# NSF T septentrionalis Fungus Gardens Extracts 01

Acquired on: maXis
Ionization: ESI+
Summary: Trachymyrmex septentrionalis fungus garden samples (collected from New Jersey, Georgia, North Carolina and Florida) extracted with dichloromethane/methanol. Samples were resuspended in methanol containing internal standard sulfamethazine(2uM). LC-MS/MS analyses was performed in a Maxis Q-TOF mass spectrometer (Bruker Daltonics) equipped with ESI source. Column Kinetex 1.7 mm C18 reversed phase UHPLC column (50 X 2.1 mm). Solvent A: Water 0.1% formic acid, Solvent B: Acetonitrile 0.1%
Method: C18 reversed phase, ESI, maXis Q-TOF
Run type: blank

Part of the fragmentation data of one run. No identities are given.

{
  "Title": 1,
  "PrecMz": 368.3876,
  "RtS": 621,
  "peaks": [[201.122, 7], [236.097, 6], [266.130, 5], [284.296, 30], [285.290, 5], [366.174, 12], [368.386, 100]]
}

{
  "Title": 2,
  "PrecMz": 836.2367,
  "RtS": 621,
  "peaks": [[207.032, 14], [225.046, 30], [239.098, 25], [266.087, 14], [299.058, 51], [301.059, 14], [341.018, 34], [355.068, 100], [356.072, 42], [357.071, 42], [359.028, 48], [360.024, 22], [429.091, 20], [448.238, 20], [475.004, 15], [719.488, 15], [740.426, 15], [808.038, 15]]
}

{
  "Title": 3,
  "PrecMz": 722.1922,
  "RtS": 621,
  "peaks": [[237.079, 97], [238.081, 52], [239.078, 37], [286.011, 43], [299.063, 25], [300.073, 25], [301.055, 26], [355.065, 27], [356.072, 86], [357.069, 67], [358.065, 72], [359.028, 50], [359.070, 43], [360.029, 60], [361.026, 32], [362.024, 32], [577.512, 44], [722.184, 100]]
}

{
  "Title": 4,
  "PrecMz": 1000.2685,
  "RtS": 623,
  "peaks": [[223.067, 29], [225.043, 10], [236.999, 13], [281.048, 14], [285.006, 11], [299.059, 46], [301.066, 23], [355.070, 100], [356.073, 44], [357.068, 30], [358.077, 11], [359.025, 44], [361.042, 10], [371.101, 29], [372.094, 12], [429.085, 20], [430.089, 21], [431.076, 11]]
}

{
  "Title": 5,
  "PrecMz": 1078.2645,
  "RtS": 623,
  "peaks": [[223.057, 20], [239.093, 21], [299.059, 92], [355.072, 63], [357.046, 54], [358.047, 31], [359.034, 24], [371.099, 26], [372.098, 43], [373.099, 30], [415.038, 100], [417.039, 54], [420.011, 33], [429.100, 21], [475.004, 23], [489.057, 41], [490.046, 45], [492.056, 22]]
}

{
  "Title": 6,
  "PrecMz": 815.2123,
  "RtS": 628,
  "peaks": [[225.042, 17], [226.039, 9], [239.095, 56], [240.098, 14], [268.972, 11], [281.052, 16], [285.009, 23], [286.016, 9], [299.060, 86], [300.065, 28], [355.068, 100], [356.070, 31], [359.030, 26], [373.082, 10], [400.989, 9], [415.037, 20], [416.047, 15], [418.995, 20]]
}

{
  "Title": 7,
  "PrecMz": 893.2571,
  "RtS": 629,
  "peaks": [[223.066, 18], [239.095, 35], [266.994, 13], [281.055, 20], [285.017, 15], [286.009, 12], [299.062, 56], [341.020, 17], [355.074, 100], [356.070, 27], [357.070, 38], [359.027, 49], [360.027, 14], [371.100, 42], [373.080, 12], [415.035, 18], [429.090, 35], [431.085, 12]]
}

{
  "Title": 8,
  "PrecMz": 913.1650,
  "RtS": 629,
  "peaks": [[207.030, 7], [219.214, 6], [277.225, 8], [281.054, 7], [355.072, 6], [401.980, 7], [418.997, 8], [429.095, 11], [477.012, 6], [541.113, 9], [611.971, 6], [764.962, 6], [855.205, 94], [856.202, 100], [857.207, 74], [858.199, 26], [859.191, 6], [859.226, 8]]
}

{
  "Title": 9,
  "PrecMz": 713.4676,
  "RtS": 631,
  "peaks": [[237.077, 8], [266.079, 9], [285.015, 8], [297.075, 9], [299.068, 8], [321.224, 8], [323.119, 8], [371.100, 9], [443.243, 8], [447.307, 9], [468.363, 7], [469.347, 7], [547.344, 8], [567.355, 10], [581.366, 8], [582.971, 8], [711.463, 16], [713.460, 100]]
}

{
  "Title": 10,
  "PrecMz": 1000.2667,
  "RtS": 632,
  "peaks": [[209.007, 11], [223.065, 51], [224.061, 10], [281.049, 17], [285.008, 20], [297.085, 10], [299.062, 65], [300.063, 12], [355.070, 100], [356.071, 24], [357.069, 17], [359.028, 36], [371.097, 29], [373.095, 15], [429.090, 69], [430.092, 16], [445.123, 19], [447.103, 13]]
}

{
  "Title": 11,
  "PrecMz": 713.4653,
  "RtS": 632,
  "peaks": [[202.983, 8], [237.082, 9], [285.010, 10], [308.292, 10], [341.016, 8], [345.985, 13], [356.007, 9], [433.233, 8], [518.350, 8], [575.503, 13], [599.260, 8], [619.588, 10], [662.443, 8], [694.501, 9], [710.552, 11], [711.500, 10], [711.591, 8], [713.467, 100]]
}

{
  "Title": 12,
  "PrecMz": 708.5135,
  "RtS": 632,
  "peaks": [[267.116, 8], [270.227, 11], [298.269, 10], [308.935, 8], [340.110, 10], [356.054, 11], [378.320, 8], [411.083, 8], [439.202, 10], [439.402, 8], [565.341, 63], [566.347, 24], [569.422, 9], [579.356, 30], [589.531, 9], [691.483, 100], [692.485, 49], [693.495, 11]]
}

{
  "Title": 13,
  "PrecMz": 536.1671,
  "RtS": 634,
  "peaks": [[207.032, 8], [222.086, 6], [239.094, 19], [281.051, 37], [282.051, 8], [282.280, 12], [283.031, 8], [299.062, 100], [300.061, 36], [301.060, 13], [326.967, 9], [327.966, 12], [344.977, 24], [345.974, 7], [355.068, 6], [359.027, 16], [360.033, 7], [415.039, 22]]
}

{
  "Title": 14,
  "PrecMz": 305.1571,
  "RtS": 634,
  "peaks": [[208.107, 10], [213.007, 9], [264.982, 8], [303.289, 13], [305.159, 100]]
}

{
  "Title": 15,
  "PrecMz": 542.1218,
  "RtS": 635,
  "peaks": [[225.040, 6], [227.044, 4], [239.095, 4], [281.052, 7], [282.054, 4], [283.052, 6], [284.052, 8], [299.067, 10], [300.066, 18], [301.061, 27], [302.059, 16], [303.060, 10], [329.968, 4], [346.974, 5], [347.982, 7], [361.030, 4], [418.031, 6], [542.125, 100]]
}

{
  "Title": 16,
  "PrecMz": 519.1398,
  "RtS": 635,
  "peaks": [[209.031, 7], [214.125, 7], [223.067, 12], [239.107, 10], [270.975, 8], [275.166, 7], [281.051, 46], [283.029, 17], [287.012, 8], [299.063, 100], [300.066, 25], [301.065, 32], [326.968, 16], [341.012, 15], [344.979, 31], [345.979, 15], [516.520, 7], [517.351, 7]]
}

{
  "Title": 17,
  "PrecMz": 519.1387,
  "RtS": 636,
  "peaks": [[221.088, 8], [225.045, 11], [265.019, 7], [266.999, 7], [281.052, 50], [283.033, 28], [299.062, 100], [300.066, 27], [301.059, 15], [326.966, 21], [327.963, 9], [328.965, 7], [341.018, 8], [344.976, 31], [345.974, 13], [346.985, 6], [359.030, 10], [360.033, 10]]
}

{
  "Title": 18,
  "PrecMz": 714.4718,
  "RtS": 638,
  "peaks": [[237.084, 9], [241.161, 8], [266.266, 10], [280.271, 8], [299.066, 9], [301.092, 14], [354.212, 13], [384.220, 10], [399.270, 12], [402.983, 10], [429.088, 10], [446.259, 10], [480.338, 9], [524.474, 9], [575.504, 9], [701.473, 11], [711.449, 14], [714.464, 100]]
}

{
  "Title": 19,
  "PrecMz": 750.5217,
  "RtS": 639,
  "peaks": [[266.997, 14], [281.190, 13], [339.299, 12], [406.293, 13], [453.212, 23], [565.342, 21], [566.349, 21], [577.520, 14], [579.342, 26], [580.377, 20], [611.495, 13], [689.462, 13], [691.483, 100], [692.483, 34], [693.489, 17], [709.480, 15], [748.489, 14], [748.768, 21]]
}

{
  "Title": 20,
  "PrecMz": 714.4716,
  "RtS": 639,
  "peaks": [[209.083, 7], [217.194, 11], [251.236, 7], [273.025, 10], [283.044, 7], [327.183, 7], [346.018, 10], [418.303, 7], [447.313, 7], [546.487, 8], [548.375, 9], [576.506, 8], [577.528, 8], [593.554, 6], [600.490, 7], [603.535, 7], [711.429, 7], [714.469, 100]]
}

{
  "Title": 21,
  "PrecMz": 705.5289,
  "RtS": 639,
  "peaks": [[223.068, 10], [271.072, 9], [303.021, 6], [327.079, 9], [355.062, 10], [359.023, 6], [401.326, 7], [439.203, 8], [453.223, 9], [564.516, 9], [565.344, 41], [566.362, 9], [579.361, 31], [589.508, 13], [680.444, 6], [691.489, 100], [692.492, 31], [701.651, 6]]
}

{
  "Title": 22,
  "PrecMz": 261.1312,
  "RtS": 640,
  "peaks": [[184.103, 5], [199.128, 8], [213.110, 10], [245.165, 7], [259.111, 9], [261.131, 100]]
}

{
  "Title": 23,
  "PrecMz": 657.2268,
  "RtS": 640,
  "peaks": [[223.063, 6], [225.043, 2], [225.064, 3], [237.080, 100], [238.082, 32], [239.084, 7], [243.019, 3], [248.095, 2], [269.092, 2], [311.104, 15], [312.103, 3], [363.041, 3], [364.355, 2], [415.188, 2], [593.456, 2], [654.628, 3]]
}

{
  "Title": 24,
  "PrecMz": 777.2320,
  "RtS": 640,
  "peaks": [[223.067, 23], [225.035, 16], [231.061, 18], [233.037, 18], [285.016, 16], [285.066, 16], [299.067, 54], [303.016, 18], [355.068, 100], [356.067, 72], [357.085, 20], [359.023, 44], [371.098, 34], [430.110, 18], [431.106, 17], [553.991, 17], [744.517, 29], [775.506, 19]]
}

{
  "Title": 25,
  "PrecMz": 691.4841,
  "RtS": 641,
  "peaks": [[283.265, 14], [327.080, 26], [377.319, 21], [395.332, 12], [424.140, 18], [439.205, 57], [440.208, 21], [453.221, 34], [454.216, 20], [554.018, 12], [565.343, 73], [566.344, 20], [567.361, 18], [575.498, 27], [579.361, 44], [689.443, 24], [689.554, 13], [691.484, 100]]
}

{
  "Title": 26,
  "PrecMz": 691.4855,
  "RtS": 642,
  "peaks": [[270.249, 15], [327.079, 52], [377.314, 26], [378.308, 15], [413.418, 12], [424.139, 55], [439.202, 24], [453.219, 94], [454.224, 16], [497.219, 15], [551.500, 21], [565.347, 100], [566.339, 33], [567.346, 14], [575.464, 13], [577.524, 17], [579.368, 42], [691.482, 83]]
}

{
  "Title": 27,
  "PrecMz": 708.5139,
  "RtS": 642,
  "peaks": [[228.024, 5], [327.079, 14], [328.082, 14], [439.203, 6], [453.216, 37], [489.318, 8], [505.324, 5], [563.497, 7], [565.342, 61], [566.348, 16], [568.363, 5], [579.362, 30], [580.343, 7], [580.372, 10], [611.459, 6], [691.484, 100], [692.486, 62], [693.509, 12]]
}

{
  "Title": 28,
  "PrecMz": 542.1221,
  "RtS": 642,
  "peaks": [[225.063, 9], [227.047, 17], [282.056, 22], [284.049, 25], [284.299, 9], [285.044, 13], [299.059, 33], [300.061, 26], [301.056, 65], [302.061, 16], [304.068, 12], [329.963, 10], [343.027, 9], [347.979, 13], [348.971, 20], [361.013, 10], [419.036, 14], [542.127, 100]]
}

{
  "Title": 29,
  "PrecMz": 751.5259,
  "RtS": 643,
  "peaks": [[221.139, 12], [327.075, 14], [408.297, 11], [453.224, 18], [506.366, 9], [563.503, 9], [565.345, 48], [577.523, 10], [578.524, 12], [579.363, 17], [589.514, 12], [607.381, 10], [691.488, 100], [692.486, 42], [693.499, 24], [694.494, 9], [713.461, 15], [733.526, 10]]
}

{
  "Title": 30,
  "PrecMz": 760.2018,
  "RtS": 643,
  "peaks": [[223.067, 12], [225.047, 17], [227.045, 15], [281.054, 47], [297.079, 16], [299.065, 35], [300.066, 27], [307.212, 13], [310.282, 19], [327.073, 13], [341.018, 16], [355.075, 100], [356.078, 30], [371.104, 24], [416.029, 16], [439.358, 13], [533.246, 12], [758.573, 12]]
}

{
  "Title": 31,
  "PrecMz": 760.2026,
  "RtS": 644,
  "peaks": [[224.062, 28], [225.049, 37], [281.054, 44], [285.014, 45], [297.082, 19], [298.082, 22], [299.062, 30], [354.264, 23], [355.068, 100], [356.069, 41], [357.069, 43], [359.027, 47], [373.081, 28], [416.041, 18], [429.093, 30], [439.301, 18], [646.545, 20], [705.486, 20]]
}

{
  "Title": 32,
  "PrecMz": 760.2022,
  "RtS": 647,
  "peaks": [[223.064, 35], [225.043, 28], [227.019, 9], [267.000, 10], [281.050, 20], [285.011, 30], [299.061, 74], [300.059, 16], [301.057, 13], [303.022, 10], [341.025, 7], [355.069, 100], [356.070, 52], [357.069, 13], [359.029, 15], [371.099, 16], [373.087, 10], [429.089, 18]]
}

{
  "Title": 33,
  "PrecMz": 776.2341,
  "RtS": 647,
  "peaks": [[221.086, 34], [239.096, 88], [281.047, 29], [285.008, 54], [299.057, 95], [300.062, 33], [341.023, 29], [355.069, 100], [356.073, 60], [359.025, 57], [360.031, 51], [371.096, 47], [372.104, 29], [418.997, 55], [460.965, 29], [475.004, 79], [476.008, 58], [478.962, 44]]
}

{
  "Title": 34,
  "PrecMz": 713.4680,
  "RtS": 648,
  "peaks": [[211.196, 4], [237.091, 3], [285.071, 3], [343.005, 3], [346.759, 3], [359.023, 6], [417.253, 3], [453.216, 3], [499.288, 3], [523.701, 4], [566.340, 11], [580.362, 4], [622.593, 3], [692.488, 3], [693.493, 5], [694.491, 6], [711.576, 3], [713.463, 100]]
}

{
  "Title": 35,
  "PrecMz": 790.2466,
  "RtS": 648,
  "peaks": [[223.064, 22], [225.044, 11], [237.080, 58], [238.080, 10], [281.054, 16], [285.011, 21], [299.063, 45], [341.017, 18], [355.070, 100], [356.073, 29], [357.069, 17], [359.028, 45], [360.029, 16], [371.100, 14], [373.085, 10], [415.035, 13], [429.088, 13], [430.087, 13]]
}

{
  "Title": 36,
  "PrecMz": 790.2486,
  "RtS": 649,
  "peaks": [[223.064, 12], [225.043, 10], [237.080, 58], [238.080, 11], [281.053, 11], [285.009, 16], [299.062, 45], [300.063, 11], [341.018, 14], [355.070, 100], [356.070, 32], [357.067, 14], [359.028, 47], [360.030, 16], [371.101, 15], [415.037, 13], [429.089, 22], [430.089, 10]]
}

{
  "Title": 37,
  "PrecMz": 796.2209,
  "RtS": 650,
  "peaks": [[224.065, 21], [237.081, 71], [238.080, 31], [239.082, 23], [287.007, 27], [299.064, 41], [300.061, 35], [301.060, 36], [342.020, 20], [343.017, 26], [355.070, 55], [356.072, 52], [357.069, 100], [358.070, 28], [359.029, 47], [360.030, 26], [361.024, 61], [431.087, 35]]
}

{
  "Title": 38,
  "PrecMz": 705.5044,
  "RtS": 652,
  "peaks": [[300.071, 14], [327.077, 13], [343.012, 14], [356.067, 11], [357.066, 21], [358.081, 12], [359.033, 12], [360.031, 12], [361.028, 19], [373.089, 11], [395.320, 12], [453.215, 38], [565.341, 33], [579.356, 39], [691.481, 100], [692.488, 24], [703.555, 16], [705.507, 20]]
}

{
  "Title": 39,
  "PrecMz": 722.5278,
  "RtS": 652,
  "peaks": [[213.019, 17], [236.170, 15], [313.120, 13], [332.952, 12], [453.221, 57], [454.224, 23], [563.505, 15], [578.341, 21], [579.358, 64], [580.370, 27], [703.489, 48], [704.494, 21], [705.497, 100], [706.495, 26], [707.511, 19], [719.598, 14], [719.644, 14], [720.571, 12]]
}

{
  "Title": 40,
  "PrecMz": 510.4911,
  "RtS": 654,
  "peaks": [[172.994, 6], [226.255, 100], [228.262, 9], [257.225, 10], [272.257, 13], [273.259, 5], [281.299, 5], [323.219, 5], [325.159, 9], [357.826, 10], [379.784, 4], [393.431, 7], [408.801, 4], [426.808, 6], [433.034, 9], [438.224, 5], [494.456, 7], [507.327, 12]]
}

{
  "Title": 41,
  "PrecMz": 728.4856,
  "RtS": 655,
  "peaks": [[236.092, 12], [249.171, 10], [250.146, 10], [330.976, 11], [417.260, 12], [467.300, 10], [557.385, 10], [580.403, 10], [589.507, 10], [685.456, 17], [707.535, 11], [709.360, 10], [725.213, 12], [725.457, 19], [725.701, 11], [726.465, 10], [726.556, 13], [728.491, 100]]
}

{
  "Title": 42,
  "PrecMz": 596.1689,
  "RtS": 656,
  "peaks": [[221.088, 12], [225.045, 14], [239.094, 33], [267.001, 14], [268.974, 14], [281.051, 27], [282.055, 11], [285.013, 36], [299.059, 42], [300.067, 15], [311.316, 12], [326.969, 12], [344.979, 11], [355.071, 100], [356.065, 14], [357.068, 35], [359.036, 12], [421.004, 15]]
}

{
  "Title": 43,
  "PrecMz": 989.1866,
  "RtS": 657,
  "peaks": [[223.061, 2], [355.074, 2], [360.029, 2], [437.079, 2], [543.127, 3], [563.096, 3], [927.775, 2], [929.229, 100], [930.227, 66], [930.361, 2], [931.227, 74], [931.389, 3], [932.229, 40], [933.230, 24], [934.232, 4]]
}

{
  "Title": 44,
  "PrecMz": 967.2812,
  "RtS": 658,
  "peaks": [[239.094, 46], [240.101, 20], [299.061, 52], [341.020, 36], [355.071, 100], [356.077, 17], [357.078, 34], [359.026, 44], [360.036, 18], [361.029, 19], [378.029, 17], [415.039, 16], [419.998, 29], [429.083, 72], [430.080, 50], [431.083, 37], [445.115, 16], [527.294, 17]]
}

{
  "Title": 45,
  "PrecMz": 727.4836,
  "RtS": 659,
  "peaks": [[187.106, 3], [236.132, 2], [445.792, 2], [454.220, 5], [579.371, 2], [580.365, 3], [581.375, 7], [582.364, 6], [590.548, 2], [644.074, 3], [685.432, 2], [706.500, 9], [707.504, 7], [707.628, 2], [708.499, 3], [725.470, 11], [725.562, 4], [727.482, 100]]
}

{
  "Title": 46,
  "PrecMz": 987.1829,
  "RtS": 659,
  "peaks": [[225.059, 8], [242.103, 8], [299.061, 21], [341.020, 8], [344.981, 9], [355.076, 23], [356.076, 11], [357.065, 10], [369.121, 9], [447.121, 11], [451.317, 8], [541.111, 7], [929.224, 100], [929.338, 8], [930.229, 78], [931.223, 80], [932.225, 42], [933.223, 23]]
}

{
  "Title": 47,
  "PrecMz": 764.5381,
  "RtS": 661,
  "peaks": [[299.071, 24], [322.710, 21], [344.271, 16], [453.225, 20], [454.234, 30], [505.334, 16], [577.520, 22], [579.359, 62], [579.518, 15], [580.359, 61], [584.402, 17], [635.432, 17], [644.539, 16], [703.477, 20], [704.485, 25], [705.496, 77], [706.503, 100], [762.512, 16]]
}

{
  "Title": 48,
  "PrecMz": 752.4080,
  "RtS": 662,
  "peaks": [[267.216, 6], [337.226, 7], [440.201, 7], [447.317, 9], [453.214, 9], [566.343, 19], [579.372, 6], [581.370, 6], [592.995, 6], [653.326, 7], [689.576, 6], [691.475, 19], [692.481, 12], [709.377, 100], [710.385, 57], [711.379, 95], [712.378, 21], [713.461, 11]]
}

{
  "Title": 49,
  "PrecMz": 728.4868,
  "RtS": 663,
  "peaks": [[197.096, 4], [203.185, 3], [283.120, 4], [295.258, 3], [307.253, 3], [354.238, 3], [369.243, 3], [481.103, 3], [553.483, 3], [589.507, 3], [616.490, 3], [630.482, 2], [695.535, 3], [708.468, 3], [725.473, 9], [726.474, 5], [726.543, 4], [728.488, 100]]
}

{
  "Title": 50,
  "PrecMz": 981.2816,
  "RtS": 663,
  "peaks": [[239.098, 43], [281.055, 69], [283.044, 23], [299.062, 100], [300.064, 30], [355.069, 79], [356.077, 20], [359.028, 27], [360.025, 27], [415.037, 35], [417.033, 21], [429.091, 40], [430.086, 25], [431.088, 28], [475.008, 33], [477.020, 20], [489.059, 25], [503.107, 23]]
}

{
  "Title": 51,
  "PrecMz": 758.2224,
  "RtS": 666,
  "peaks": [[225.044, 49], [239.097, 24], [268.980, 24], [281.053, 58], [299.062, 100], [300.061, 42], [301.059, 23], [341.017, 36], [343.019, 29], [355.069, 76], [356.068, 23], [357.073, 26], [359.030, 73], [360.033, 20], [415.041, 52], [429.105, 19], [476.004, 25], [737.515, 31]]
}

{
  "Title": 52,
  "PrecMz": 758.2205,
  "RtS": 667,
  "peaks": [[221.085, 11], [225.044, 16], [239.097, 40], [240.097, 13], [281.053, 34], [285.009, 10], [299.060, 100], [300.059, 26], [301.060, 13], [341.019, 26], [344.970, 15], [355.069, 42], [359.029, 48], [415.039, 34], [416.042, 14], [417.039, 18], [429.091, 27], [430.089, 14]]
}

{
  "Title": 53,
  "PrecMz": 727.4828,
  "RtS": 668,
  "peaks": [[195.091, 1], [299.150, 1], [300.063, 1], [303.170, 1], [328.081, 2], [338.270, 1], [454.225, 1], [545.384, 1], [580.362, 3], [581.361, 3], [582.365, 1], [659.567, 1], [705.622, 1], [706.505, 3], [707.511, 3], [708.529, 1], [725.454, 4], [727.481, 100]]
}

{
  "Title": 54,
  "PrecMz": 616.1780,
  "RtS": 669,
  "peaks": [[239.095, 38], [240.096, 26], [241.093, 32], [285.011, 38], [286.009, 30], [287.008, 50], [288.007, 24], [299.061, 31], [300.064, 35], [301.062, 41], [302.061, 35], [355.071, 25], [356.070, 48], [357.068, 100], [358.069, 73], [359.066, 40], [403.981, 20], [421.993, 23]]
}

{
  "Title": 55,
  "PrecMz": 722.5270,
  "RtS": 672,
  "peaks": [[327.077, 6], [453.219, 20], [454.217, 6], [577.335, 2], [579.361, 63], [580.364, 25], [581.364, 9], [705.502, 100], [706.504, 43], [706.587, 2], [707.503, 12]]
}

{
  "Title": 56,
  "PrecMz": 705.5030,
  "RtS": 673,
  "peaks": [[211.088, 3], [237.079, 4], [287.006, 4], [299.056, 5], [327.075, 17], [328.081, 6], [355.070, 6], [379.210, 4], [453.220, 71], [454.225, 17], [455.223, 6], [577.346, 4], [579.361, 100], [580.364, 31], [581.368, 6], [665.585, 4], [703.557, 12], [705.505, 79]]
}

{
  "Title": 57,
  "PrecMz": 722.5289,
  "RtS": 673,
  "peaks": [[453.218, 21], [454.223, 5], [579.358, 62], [580.363, 18], [581.367, 9], [703.494, 3], [704.491, 7], [705.501, 100], [706.506, 41], [707.508, 11]]
}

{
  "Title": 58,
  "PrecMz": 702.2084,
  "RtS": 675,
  "peaks": [[223.060, 6], [225.049, 9], [237.076, 8], [239.097, 5], [299.065, 8], [327.079, 28], [345.980, 5], [355.065, 5], [367.328, 6], [372.100, 5], [429.079, 6], [441.318, 5], [453.219, 34], [454.222, 9], [467.224, 5], [495.448, 5], [579.363, 100], [580.360, 12]]
}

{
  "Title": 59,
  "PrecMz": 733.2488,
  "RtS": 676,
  "peaks": [[223.063, 3], [237.080, 100], [238.080, 31], [239.076, 15], [240.078, 3], [282.059, 3], [311.099, 6], [312.102, 2], [729.487, 7], [730.492, 3]]
}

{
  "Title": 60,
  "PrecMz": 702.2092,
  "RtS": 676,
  "peaks": [[251.044, 8], [299.062, 6], [327.079, 45], [328.084, 18], [355.072, 17], [359.030, 6], [360.030, 12], [373.088, 7], [429.091, 7], [431.089, 7], [453.217, 77], [454.220, 9], [564.482, 7], [579.363, 100], [580.376, 16], [621.451, 9], [636.419, 7], [699.558, 10]]
}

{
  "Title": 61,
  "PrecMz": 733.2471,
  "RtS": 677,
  "peaks": [[224.068, 3], [237.079, 100], [238.081, 30], [239.076, 16], [240.082, 5], [299.059, 3], [311.099, 7], [312.095, 4], [313.097, 3], [729.489, 4]]
}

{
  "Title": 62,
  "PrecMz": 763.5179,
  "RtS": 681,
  "peaks": [[186.128, 7], [358.078, 7], [407.301, 7], [409.262, 7], [435.427, 8], [447.301, 7], [453.221, 25], [454.215, 12], [525.853, 10], [579.360, 53], [580.373, 7], [605.378, 7], [663.455, 12], [696.290, 8], [705.501, 100], [706.506, 46], [707.505, 13], [763.514, 8]]
}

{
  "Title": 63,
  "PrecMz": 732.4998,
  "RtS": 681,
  "peaks": [[183.047, 7], [223.281, 8], [227.022, 8], [237.078, 78], [238.081, 34], [239.078, 6], [313.131, 8], [344.006, 6], [435.274, 6], [685.725, 7], [688.442, 6], [704.353, 7], [719.518, 10], [728.487, 64], [728.585, 8], [729.489, 100], [730.321, 6], [730.501, 45]]
}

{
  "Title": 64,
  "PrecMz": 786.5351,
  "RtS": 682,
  "peaks": [[323.290, 11], [328.239, 11], [355.070, 21], [377.185, 16], [440.211, 12], [477.200, 12], [496.260, 13], [505.340, 12], [517.482, 15], [551.324, 53], [552.334, 18], [553.341, 10], [607.398, 22], [706.507, 20], [727.482, 100], [728.499, 40], [729.488, 13], [762.429, 9]]
}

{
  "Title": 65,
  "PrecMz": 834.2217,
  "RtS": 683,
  "peaks": [[223.065, 13], [225.046, 12], [239.093, 11], [266.995, 9], [281.051, 20], [285.009, 11], [297.083, 7], [299.062, 62], [300.064, 8], [341.019, 16], [355.070, 100], [356.070, 30], [357.069, 13], [359.025, 14], [360.030, 16], [371.103, 22], [429.090, 22], [705.498, 7]]
}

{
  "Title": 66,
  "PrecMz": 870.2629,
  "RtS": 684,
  "peaks": [[237.079, 48], [238.080, 17], [239.083, 18], [285.008, 22], [299.063, 27], [300.063, 19], [301.061, 29], [355.071, 79], [356.069, 53], [357.068, 100], [358.068, 24], [359.031, 22], [359.064, 19], [360.030, 14], [361.026, 30], [373.096, 16], [430.089, 17], [431.086, 15]]
}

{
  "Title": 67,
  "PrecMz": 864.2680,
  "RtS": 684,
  "peaks": [[223.063, 9], [237.080, 53], [238.082, 10], [281.052, 11], [285.010, 14], [299.063, 40], [300.063, 11], [341.019, 11], [355.071, 100], [356.071, 30], [357.066, 16], [359.030, 35], [360.030, 10], [371.101, 23], [373.086, 9], [415.037, 9], [429.090, 31], [430.089, 9]]
}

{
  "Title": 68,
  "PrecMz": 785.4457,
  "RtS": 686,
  "peaks": [[191.053, 12], [195.137, 13], [199.038, 16], [419.273, 20], [680.471, 11], [690.472, 9], [696.365, 10], [725.523, 12], [727.492, 100], [728.492, 33], [729.490, 23], [753.419, 10], [764.864, 9], [764.933, 9], [782.195, 9], [783.028, 11], [783.547, 15], [785.455, 18]]
}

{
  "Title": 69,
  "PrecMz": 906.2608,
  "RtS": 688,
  "peaks": [[207.028, 18], [225.047, 28], [239.098, 22], [267.008, 13], [281.053, 18], [299.060, 48], [300.060, 12], [341.022, 22], [355.071, 100], [356.083, 21], [357.072, 24], [359.028, 33], [361.023, 20], [415.047, 17], [429.088, 32], [430.092, 39], [431.079, 16], [728.504, 18]]
}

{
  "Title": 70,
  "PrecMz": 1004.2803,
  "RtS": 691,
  "peaks": [[299.063, 39], [300.064, 27], [301.063, 25], [341.021, 20], [355.072, 100], [356.071, 79], [357.068, 90], [358.071, 40], [359.029, 25], [360.029, 19], [361.027, 36], [371.101, 36], [372.102, 18], [373.096, 30], [429.090, 35], [430.094, 42], [431.088, 47], [432.088, 22]]
}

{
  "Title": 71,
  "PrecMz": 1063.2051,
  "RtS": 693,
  "peaks": [[361.108, 4], [422.002, 5], [541.113, 7], [542.127, 8], [566.078, 6], [609.991, 6], [1003.053, 7], [1003.242, 100], [1004.253, 72], [1004.359, 10], [1004.414, 6], [1004.917, 3], [1005.239, 85], [1006.251, 65], [1007.238, 43], [1008.238, 8], [1008.300, 9], [1008.931, 6]]
}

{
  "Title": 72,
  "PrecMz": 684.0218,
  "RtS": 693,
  "peaks": [[175.132, 42], [253.190, 43], [323.294, 83], [325.307, 31], [332.216, 41], [351.297, 62], [352.291, 49], [353.291, 33], [369.312, 68], [482.307, 46], [505.330, 73], [551.333, 58], [562.499, 32], [563.374, 40], [585.500, 33], [603.393, 34], [663.451, 56], [681.575, 100]]
}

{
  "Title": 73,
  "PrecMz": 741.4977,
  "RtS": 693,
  "peaks": [[239.153, 10], [241.065, 11], [261.208, 8], [400.981, 13], [419.017, 11], [425.304, 8], [459.188, 9], [463.219, 8], [493.294, 7], [537.206, 10], [537.483, 8], [603.395, 15], [611.403, 8], [659.054, 8], [659.459, 9], [721.526, 13], [739.612, 8], [741.506, 100]]
}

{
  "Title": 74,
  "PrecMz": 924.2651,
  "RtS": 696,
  "peaks": [[221.085, 11], [223.067, 21], [225.059, 10], [239.101, 13], [281.048, 13], [297.081, 15], [355.068, 31], [359.023, 11], [360.025, 11], [371.097, 12], [415.034, 16], [430.085, 13], [534.004, 11], [552.979, 17], [553.973, 10], [699.077, 10], [711.132, 12], [922.017, 100]]
}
